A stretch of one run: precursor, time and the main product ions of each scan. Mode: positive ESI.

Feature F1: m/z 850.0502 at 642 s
[807.999]=100
[850.046]=47
[184.074]=40
[809.001]=27
[675.987]=12
[811.034]=10
[372.774]=9
[140.074]=9
[523.208]=9
[543.960]=9
[693.332]=9
[168.995]=8
[245.948]=8
[566.552]=8
[478.995]=8
[557.870]=8
[164.013]=8
[527.290]=8

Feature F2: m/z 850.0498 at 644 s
[808.009]=100
[850.052]=44
[184.072]=42
[809.004]=33
[534.861]=16
[245.921]=15
[185.078]=14
[562.199]=14
[847.571]=14
[797.858]=13
[387.009]=13
[528.536]=13
[604.664]=13
[311.321]=13
[806.527]=13
[126.041]=12
[264.283]=12
[486.174]=12

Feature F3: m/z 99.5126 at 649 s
[97.010]=100
[88.005]=22
[97.107]=18
[98.007]=16
[89.952]=15
[92.948]=13

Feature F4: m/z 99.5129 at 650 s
[97.010]=100
[99.512]=36
[88.005]=13

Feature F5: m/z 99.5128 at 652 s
[97.009]=100
[88.003]=16
[90.005]=16
[93.954]=15
[98.007]=15

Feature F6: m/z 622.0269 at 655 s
[622.030]=100
[540.001]=14
[245.941]=7
[619.374]=5
[351.962]=5
[393.966]=5
[287.953]=5
[289.947]=5
[250.928]=5
[416.960]=4
[250.004]=4
[267.954]=4
[241.944]=4
[288.934]=4
[232.919]=4
[247.935]=4
[279.901]=4
[269.981]=3

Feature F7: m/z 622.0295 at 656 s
[622.027]=100
[540.003]=11
[455.987]=5
[393.974]=4
[477.996]=4
[619.360]=4
[269.936]=4
[558.013]=3
[289.946]=3
[619.500]=3
[579.044]=3
[477.392]=2
[602.520]=2
[539.623]=2
[619.395]=2
[552.399]=2
[382.962]=2
[227.928]=2

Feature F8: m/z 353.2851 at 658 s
[353.283]=100
[351.254]=12
[117.071]=12
[351.230]=11
[289.111]=10
[332.310]=9
[223.105]=9
[157.124]=8
[234.187]=8
[140.109]=8
[349.308]=8
[313.293]=7
[99.057]=7
[184.078]=7
[279.998]=6
[203.004]=6
[310.241]=5
[319.156]=5

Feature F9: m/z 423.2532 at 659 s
[395.231]=100
[400.241]=86
[377.224]=77
[174.992]=60
[359.210]=57
[397.234]=31
[191.001]=26
[189.008]=26
[341.203]=24
[418.243]=24
[203.023]=22
[140.984]=21
[173.012]=19
[367.194]=19
[187.024]=19
[178.998]=17
[205.017]=16
[402.230]=16

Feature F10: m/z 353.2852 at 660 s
[353.285]=100
[331.308]=16
[95.015]=9
[287.946]=6
[189.897]=5
[351.372]=5
[351.214]=5
[83.086]=4
[328.992]=4
[207.089]=4
[163.117]=4
[350.226]=3
[335.224]=3
[221.231]=3
[199.865]=2

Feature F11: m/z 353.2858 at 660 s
[353.287]=100
[331.303]=40
[131.089]=21
[85.096]=17
[184.075]=17
[112.072]=16
[95.011]=15
[103.058]=15
[135.083]=14
[313.282]=14
[77.009]=14
[147.116]=13
[99.065]=12
[249.112]=12
[207.093]=11
[310.344]=11
[75.026]=11
[93.037]=11

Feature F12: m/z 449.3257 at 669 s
[449.325]=100
[334.989]=4
[219.073]=4
[293.236]=4
[447.249]=4
[390.704]=4
[430.318]=4
[446.255]=4
[205.124]=3
[384.694]=3
[429.354]=3
[194.843]=3
[411.677]=3
[341.305]=3
[163.017]=3
[421.856]=3
[156.150]=3
[179.001]=2

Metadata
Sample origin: Mus musculus
MS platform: maXis
Study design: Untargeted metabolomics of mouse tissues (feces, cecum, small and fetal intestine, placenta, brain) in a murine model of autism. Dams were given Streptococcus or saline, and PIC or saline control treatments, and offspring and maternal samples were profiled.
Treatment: Streptococcus with PIC
Material: small intestine
Title: CalTech murine model autism study
Accession: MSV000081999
